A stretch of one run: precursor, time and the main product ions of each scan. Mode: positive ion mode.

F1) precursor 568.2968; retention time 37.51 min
MZ         I(rel)
---------------------
100.0474   100
101.0501   6
187.1101   4
287.1427   4
109.1006   3
107.0846   3
225.0750   2

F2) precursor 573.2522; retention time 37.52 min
MZ         I(rel)
---------------------
573.2514   100
343.1347   32
501.2308   15
344.1405   7
502.2308   5
271.1147   4
325.1271   4
485.2034   4
253.1027   3
345.1452   1
272.1135   1
115.0731   1
119.0845   1
225.1221   1

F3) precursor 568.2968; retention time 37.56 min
MZ         I(rel)
---------------------
100.0474   100
101.0492   7
143.0783   6
104.1040   3
325.1195   3
125.0631   3
171.0598   3
199.1320   3
250.1245   2
237.1113   2
133.0880   2
223.1024   2
253.0922   2
271.1642   2

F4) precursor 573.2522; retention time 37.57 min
MZ         I(rel)
---------------------
573.2505   100
343.1353   31
501.2280   16
271.1183   6
344.1404   6
502.2331   3
253.1021   2
239.0893   1
345.1409   1
197.0792   1
485.1974   1
272.1153   1
413.1798   1
239.1362   1

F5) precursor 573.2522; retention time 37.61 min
MZ         I(rel)
---------------------
573.2504   100
343.1360   26
501.2261   13
344.1369   6
271.1189   4
502.2307   3
253.1021   3
485.2005   2
325.1256   2
457.1970   2
503.2393   1
113.0592   1
413.1817   1
218.9262   1

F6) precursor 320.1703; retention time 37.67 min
MZ         I(rel)
---------------------
100.0485   100
125.0574   31
149.0174   22
105.0671   21
140.9125   15
205.0548   12
265.1920   12
117.0664   11
121.0238   11
210.9268   11
105.0299   11
222.9719   10
137.9866   9
111.9733   9

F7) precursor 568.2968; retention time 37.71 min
MZ         I(rel)
---------------------
100.0473   100
101.0490   10
287.1441   4
133.0875   3
143.0692   3
119.0798   3
145.1018   3
113.0556   3
160.0401   2
171.0666   2
215.1243   2
109.0968   2
157.1005   2
225.1343   2

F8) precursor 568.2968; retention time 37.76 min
MZ         I(rel)
---------------------
100.0469   100
101.0475   7
287.1451   5
109.1019   3
121.1026   3
187.1118   3
143.0708   3
146.0899   2
113.0602   2
207.1095   2
295.1915   2
321.1945   2
173.1309   2
100.1154   2

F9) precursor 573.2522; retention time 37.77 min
MZ         I(rel)
---------------------
573.2508   100
343.1326   30
501.2318   14
344.1394   7
502.2329   4
271.1107   4
485.1931   3
239.0862   3
325.1249   2
109.0662   2
109.0980   2
100.0433   2
253.0978   2
199.1217   2

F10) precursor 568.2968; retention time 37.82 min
MZ         I(rel)
---------------------
100.0473   100
101.0501   12
143.0688   5
287.1440   4
346.7557   3
266.0479   3
321.1984   3
227.1615   3
137.0904   3
191.9865   3
199.1298   3
173.1308   2
171.0655   2
100.1288   2

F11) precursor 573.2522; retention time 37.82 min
MZ         I(rel)
---------------------
573.2497   100
343.1364   27
501.2298   12
502.2322   4
174.9350   4
271.1165   3
106.0722   3
279.1262   3
126.9728   2
351.1281   2
239.0913   2
289.1252   2
344.1295   2
112.0503   2

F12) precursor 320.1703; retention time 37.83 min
MZ         I(rel)
---------------------
100.0491   100
126.9991   34
176.9699   29
115.0508   26
135.0090   25
101.0458   25
189.0219   23
124.9884   23
222.9684   22
126.0672   22
149.0210   20
122.9437   17
109.0650   17
183.0723   16

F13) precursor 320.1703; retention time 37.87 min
MZ         I(rel)
---------------------
100.0483   100
125.0580   52
133.0592   51
160.0659   43
121.0334   41
129.0373   33
101.0468   29
140.0155   29
143.0807   27
146.0212   26
130.8908   21
158.0137   21
110.9744   19
135.0033   18

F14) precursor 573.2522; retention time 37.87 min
MZ         I(rel)
---------------------
573.2505   100
343.1356   29
501.2314   11
344.1365   5
271.1139   4
100.0468   3
253.1026   3
239.0947   3
502.2253   2
519.1341   2
485.1968   2
153.0528   2
227.0915   2
133.1032   2

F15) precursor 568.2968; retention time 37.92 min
MZ         I(rel)
---------------------
100.0481   100
101.0512   16
125.0580   6
148.1177   6
127.0401   5
109.1054   5
154.1601   4
483.1353   4
500.2635   3
198.0603   3
153.1175   3
387.2822   3
143.0658   3
190.1658   2

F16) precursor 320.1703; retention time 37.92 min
MZ         I(rel)
---------------------
125.0573   100
100.0468   79
180.9091   32
109.0329   30
117.0668   25
149.0213   25
101.0553   24
110.9794   22
171.0700   21
163.1082   21
123.0113   20
153.0647   20
132.8848   19
140.9153   17

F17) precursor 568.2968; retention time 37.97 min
MZ         I(rel)
---------------------
100.0469   100
101.0465   11
143.0721   8
343.1589   5
281.1021   5
268.9045   4
321.0479   4
145.0826   3
283.1387   3
126.9689   3
107.0841   3
243.0954   3
147.1183   3
135.1192   3

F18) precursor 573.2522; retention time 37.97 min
MZ         I(rel)
---------------------
573.2488   100
343.1333   40
501.2283   17
271.1121   8
344.1329   8
105.0686   6
325.1272   6
113.0597   5
197.0777   5
239.0918   5
155.0892   4
133.1020   4
109.1029   3
240.0814   3

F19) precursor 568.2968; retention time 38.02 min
MZ         I(rel)
---------------------
100.0464   100
101.0495   12
125.0598   4
274.9324   4
165.0853   4
117.0490   3
310.9312   3
275.1752   3
408.1880   3
100.0975   3
189.0330   3
297.1406   3
126.0613   2
261.1274   2

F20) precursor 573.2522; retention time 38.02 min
MZ         I(rel)
---------------------
573.2510   100
343.1331   26
501.2218   13
502.2281   7
468.3059   6
271.1147   6
213.0873   5
149.0934   4
101.0611   4
485.2025   3
344.1301   3
211.1123   3
185.1213   3
191.1044   3

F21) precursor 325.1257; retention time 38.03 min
MZ         I(rel)
---------------------
227.1037   100
102.0532   63
133.1052   56
100.9306   47
140.9212   46
180.0923   42
180.9049   33
132.0806   33
100.9894   32
128.0675   30
151.0078   28
180.8672   19
131.0847   19
222.1066   18

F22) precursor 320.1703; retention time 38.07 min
MZ         I(rel)
---------------------
100.0489   100
157.0950   84
100.9306   81
123.0420   80
202.9088   51
111.0815   51
125.0542   46
119.9599   44
176.9771   39
105.0454   37
149.0198   33
162.9062   31
101.0225   31
108.0408   23

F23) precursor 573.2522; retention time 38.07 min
MZ         I(rel)
---------------------
573.2498   100
343.1379   39
501.2347   14
157.0822   6
502.2196   5
125.0973   5
451.7441   5
344.1401   4
345.2192   4
321.1760   4
192.9488   4
271.1085   4
243.1179   4
110.0647   3

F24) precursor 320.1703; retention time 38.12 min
MZ         I(rel)
---------------------
100.0480   100
101.0503   55
125.0563   37
103.0550   22
139.8869   20
155.0823   19
224.0664   17
202.9145   17
192.0909   14
136.1028   13
111.0867   13
178.8952   12
143.0940   11
119.0873   10

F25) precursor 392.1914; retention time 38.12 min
MZ         I(rel)
---------------------
100.0488   100
196.8720   79
138.0849   79
210.9691   60
150.0261   45
233.0665   44
123.0300   41
110.9468   39
165.0079   36
117.0524   32
232.1283   31
128.0644   26
238.2003   25
346.8723   23

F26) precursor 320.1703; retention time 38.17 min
MZ         I(rel)
---------------------
100.0472   100
169.0605   36
179.0848   34
130.0740   30
133.0523   30
234.1037   26
122.9724   23
126.9327   19
170.9406   15
148.9349   14
201.0728   12
199.0043   12
155.0032   11
192.8539   11

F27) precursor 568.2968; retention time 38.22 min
MZ         I(rel)
---------------------
100.0462   100
101.0486   27
187.1420   14
385.0795   12
155.0317   8
329.1433   8
187.0678   8
511.1717   7
197.1299   7
494.1136   7
143.0678   7
173.0503   6
224.1983   6
237.0963   6

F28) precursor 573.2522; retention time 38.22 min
MZ         I(rel)
---------------------
573.2503   100
343.1355   21
271.1036   11
501.2328   9
138.0272   6
145.0973   5
502.2386   4
268.0785   4
158.9858   4
282.1887   3
423.1404   3
157.0684   3
137.0495   3
470.2133   3

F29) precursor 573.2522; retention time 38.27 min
MZ         I(rel)
---------------------
343.1305   100
107.0862   72
331.2233   51
303.2219   50
217.1540   49
195.1163   45
501.2298   44
199.1008   43
336.8886   42
255.1262   37
222.1323   34
253.0991   34
323.7668   33
174.9401   31

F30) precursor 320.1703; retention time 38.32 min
MZ         I(rel)
---------------------
100.0473   100
127.8613   23
202.9123   18
102.9431   14
146.0092   14
142.9484   13
134.9101   12
200.9316   12
145.0057   11
153.0637   10
140.9147   9
130.8850   9
200.9619   9
126.0530   8

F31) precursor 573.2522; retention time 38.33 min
MZ         I(rel)
---------------------
573.2548   100
435.7499   37
214.9234   25
427.7442   24
501.2224   20
271.0865   19
223.1428   18
486.1912   16
184.9978   16
256.9875   16
224.9358   15
502.2134   13
270.9336   11
463.2120   11

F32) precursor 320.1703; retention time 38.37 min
MZ         I(rel)
---------------------
100.0478   100
201.0830   30
200.0654   18
188.9005   17
186.9079   17
157.0964   17
202.8979   14
125.0594   14
204.9159   14
113.0603   12
152.8952   11
244.8767   8
203.8918   8
172.8641   7

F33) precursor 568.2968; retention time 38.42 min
MZ         I(rel)
---------------------
100.0457   100
101.0510   16
127.0350   15
141.0632   10
137.8938   8
274.8442   7
139.0353   6
244.8625   4
163.0823   4
125.0518   4
250.9558   3
127.0876   3
314.8194   3
285.6856   2

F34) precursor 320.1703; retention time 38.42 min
MZ         I(rel)
---------------------
202.9068   100
100.0476   66
107.0861   36
108.0513   24
220.9023   20
203.9149   19
206.8885   19
101.0551   17
122.9378   16
146.9267   13
188.9115   12
105.9997   11
127.0370   9
136.0573   9

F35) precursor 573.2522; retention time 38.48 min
MZ         I(rel)
---------------------
573.2495   100
495.2240   36
181.0413   27
299.0946   26
321.8121   23
238.8821   23
271.1184   22
344.2642   21
344.1311   20
308.2096   20
177.0366   17
293.8218   13
325.3534   12
416.7061   11

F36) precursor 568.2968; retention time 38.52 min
MZ         I(rel)
---------------------
100.0472   100
188.0233   19
172.0630   19
316.7797   18
112.0468   17
256.1654   14
218.0189   10
477.3192   10
256.9440   9
423.6919   9
308.8370   7
349.8237   7
119.0802   7
369.1578   6

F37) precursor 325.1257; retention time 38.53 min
MZ         I(rel)
---------------------
220.9172   100
202.9094   90
246.8642   72
128.9406   50
105.0624   50
101.0599   34
249.8211   27
230.8729   23
221.8741   23
203.2216   22
264.8806   20
122.9591   20
158.8834   17
172.8555   17

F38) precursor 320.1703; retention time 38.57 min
MZ         I(rel)
---------------------
202.9055   100
100.0431   49
186.9244   22
136.8858   20
181.0399   15
114.9836   11
193.0878   11
184.9373   11
115.0030   8
212.8526   7
220.9230   6
108.9766   5
140.9435   5
163.0976   5

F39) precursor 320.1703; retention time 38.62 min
MZ         I(rel)
---------------------
220.9141   100
116.9966   60
226.8668   44
100.0503   40
202.9109   39
162.9176   39
182.9208   32
130.9920   28
152.9537   25
125.0725   21
229.8667   19
168.8840   19
128.9456   18
168.0191   17

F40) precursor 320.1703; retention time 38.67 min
MZ         I(rel)
---------------------
202.9068   100
168.9020   36
160.9005   33
125.0550   28
112.9882   26
110.9872   26
118.9262   18
244.8607   14
220.9228   9
184.8936   9
113.0527   9
126.9389   9
140.9146   9
176.9393   8

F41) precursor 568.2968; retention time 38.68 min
MZ         I(rel)
---------------------
100.0485   100
125.0690   28
170.9962   13
117.0572   9
365.2545   8
101.0415   8
338.8264   6
373.9759   6
438.2240   5
288.8398   5
101.0687   5
125.1094   5
439.7461   5
206.0813   4

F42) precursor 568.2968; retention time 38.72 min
MZ         I(rel)
---------------------
100.0485   100
121.0648   43
537.4866   14
102.0587   10
121.1062   10
423.0991   8
220.8698   6
217.0943   6
344.9128   6
171.0605   5
151.0304   4
272.9029   4
375.7572   4
161.9628   4

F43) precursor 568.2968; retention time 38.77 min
MZ         I(rel)
---------------------
100.0456   100
327.7585   19
101.0503   15
327.7979   11
346.8271   11
345.8053   10
100.0940   7
104.9230   6
326.3872   6
297.8785   6
347.0103   5
540.6098   5
333.6820   4
482.6880   4

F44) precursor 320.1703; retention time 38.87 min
MZ         I(rel)
---------------------
202.9097   100
180.9140   70
126.1246   54
132.9774   54
204.9188   40
220.9223   33
159.1137   32
127.0244   31
144.9844   28
100.0492   27
144.0184   20
144.9582   20
161.0269   15
219.0938   13

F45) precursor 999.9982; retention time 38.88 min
MZ         I(rel)
---------------------
998.1321   100
607.6549   19
617.5458   16
421.2054   11
998.3424   9
617.6205   9
678.7367   7
249.1546   7
407.0320   7
516.3589   7
631.9827   7
386.6526   6
520.5156   6
122.0522   5

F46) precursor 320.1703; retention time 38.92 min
MZ         I(rel)
---------------------
202.9096   100
220.9124   39
159.9012   24
184.8920   17
209.8869   17
192.9003   17
176.8674   14
203.8843   14
220.9633   12
128.9507   11
158.8870   11
203.9212   7
243.0264   6
262.9051   5

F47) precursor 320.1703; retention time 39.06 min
MZ         I(rel)
---------------------
140.9497   100
142.9108   47
204.9086   42
125.0558   39
148.8387   38
136.9181   34
118.9083   27
153.9465   21
179.8787   17
202.9047   14
159.8951   8
201.8883   8
167.0581   7
141.8716   7

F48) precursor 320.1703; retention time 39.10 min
MZ         I(rel)
---------------------
184.8948   100
146.9321   36
202.9046   26
160.8887   21
244.8963   17
203.7907   17
220.9237   17
120.9606   13
278.1978   7
292.0785   6
208.7605   6
305.9252   5
129.0431   5
194.8723   5

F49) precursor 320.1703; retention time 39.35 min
MZ         I(rel)
---------------------
202.9047   100
126.9886   40
216.8921   36
182.9008   33
113.9050   30
122.9514   25
220.9136   24
176.9067   23
130.9925   21
218.9331   16
162.0594   15
144.0005   12
153.9534   9
146.9266   9

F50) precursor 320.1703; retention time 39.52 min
MZ         I(rel)
---------------------
202.9123   100
158.9120   45
136.0359   41
142.9097   40
174.9392   35
100.0531   33
200.9141   27
213.8712   26
214.8571   25
182.9222   24
184.8956   24
288.0927   24
164.8202   19
172.8646   16

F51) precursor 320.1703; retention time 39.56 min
MZ         I(rel)
---------------------
202.9068   100
130.9524   44
194.8622   40
156.8917   39
197.8524   26
184.8844   23
256.8424   23
159.9226   22
273.2375   21
143.8552   20
174.9847   20
158.9244   18
189.1264   16
133.1140   15

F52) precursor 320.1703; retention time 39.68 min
MZ         I(rel)
---------------------
202.9075   100
144.9162   43
100.0429   39
171.0588   37
249.8783   33
228.8909   29
232.8660   26
143.0077   23
240.8311   22
244.9836   22
122.0254   22
128.9909   16
201.8619   15
214.8506   15

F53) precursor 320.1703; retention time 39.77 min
MZ         I(rel)
---------------------
202.9070   100
233.0926   52
256.8315   39
174.1054   35
111.8953   35
168.9044   14
167.0544   10
152.8990   10
181.0247   9
113.9025   9
184.8946   6
113.9444   6
247.9070   5
290.3390   5

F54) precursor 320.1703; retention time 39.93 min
MZ         I(rel)
---------------------
202.9094   100
198.9322   51
184.8988   37
176.9547   26
214.8564   23
140.9065   23
145.0576   19
182.9066   18
141.9029   18
164.8766   13
160.9595   8
123.0365   7
160.9114   5
240.8529   5

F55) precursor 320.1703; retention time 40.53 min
MZ         I(rel)
---------------------
130.0200   100
100.0488   90
148.9452   73
198.9229   58
202.9070   56
129.8773   38
214.8453   30
202.9465   24
128.8728   23
200.8656   23
115.0494   23
184.8932   19
146.9094   17
100.0885   15

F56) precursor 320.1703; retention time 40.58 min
MZ         I(rel)
---------------------
202.9024   100
107.0509   35
125.0589   22
160.9033   20
256.8226   18
240.8239   17
190.8378   14
114.9942   13
144.9189   11
102.9320   8
214.8215   8
202.9671   8
267.7596   7
100.0468   7

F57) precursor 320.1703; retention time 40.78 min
MZ         I(rel)
---------------------
202.9023   100
201.9221   39
182.1284   33
142.9669   32
118.0778   30
130.9449   26
201.8569   24
102.9377   21
100.0516   21
247.0567   17
144.9088   17
190.8393   17
110.9086   14
148.9250   13

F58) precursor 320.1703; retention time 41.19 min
MZ         I(rel)
---------------------
202.9058   100
164.9065   97
228.8786   60
136.9183   56
142.8849   37
166.9255   35
146.9155   31
118.9148   30
158.9044   20
256.8237   17
125.0637   15
148.8315   8
235.9989   8
179.1523   6

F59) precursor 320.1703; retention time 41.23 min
MZ         I(rel)
---------------------
202.9068   100
150.9323   48
143.9317   47
160.9102   36
100.9688   33
100.0458   30
220.9231   29
184.8962   23
116.9627   15
132.8644   12
100.0771   9
187.8717   8
224.9575   8
176.9112   7

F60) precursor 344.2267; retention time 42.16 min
MZ         I(rel)
---------------------
128.8641   100
168.9145   37
280.8907   36
150.8985   33
153.9428   30
134.9559   29
258.8650   29
136.9205   25
146.9360   25
139.8538   18
212.9250   18
179.8503   17
245.8698   15
284.8239   15

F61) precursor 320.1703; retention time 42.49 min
MZ         I(rel)
---------------------
128.9457   100
145.0218   88
121.8940   81
202.9142   58
159.9952   57
144.9099   40
213.8483   38
184.9174   35
161.0714   31
121.9203   26
222.7945   22
121.9575   21
184.0371   20
128.9986   20

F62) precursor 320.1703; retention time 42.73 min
MZ         I(rel)
---------------------
202.9136   100
144.9380   27
266.8246   26
182.8981   25
145.0589   22
232.8808   20
159.8974   19
218.8656   17
172.9496   13
140.9145   10
109.9602   10
140.9454   7
229.9113   5
228.8363   5

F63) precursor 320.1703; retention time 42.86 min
MZ         I(rel)
---------------------
100.0470   100
202.9015   71
256.8363   34
130.8809   22
140.9141   19
108.9583   18
103.9602   10
187.8485   9
233.8463   6
100.9650   5
100.1118   5
191.0198   5
226.0226   5
240.8608   4

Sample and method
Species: Homo sapiens
Mass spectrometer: 6530 QTOF
Sample: time: 3 h
Project: sildenafil human invitro metabolites as time
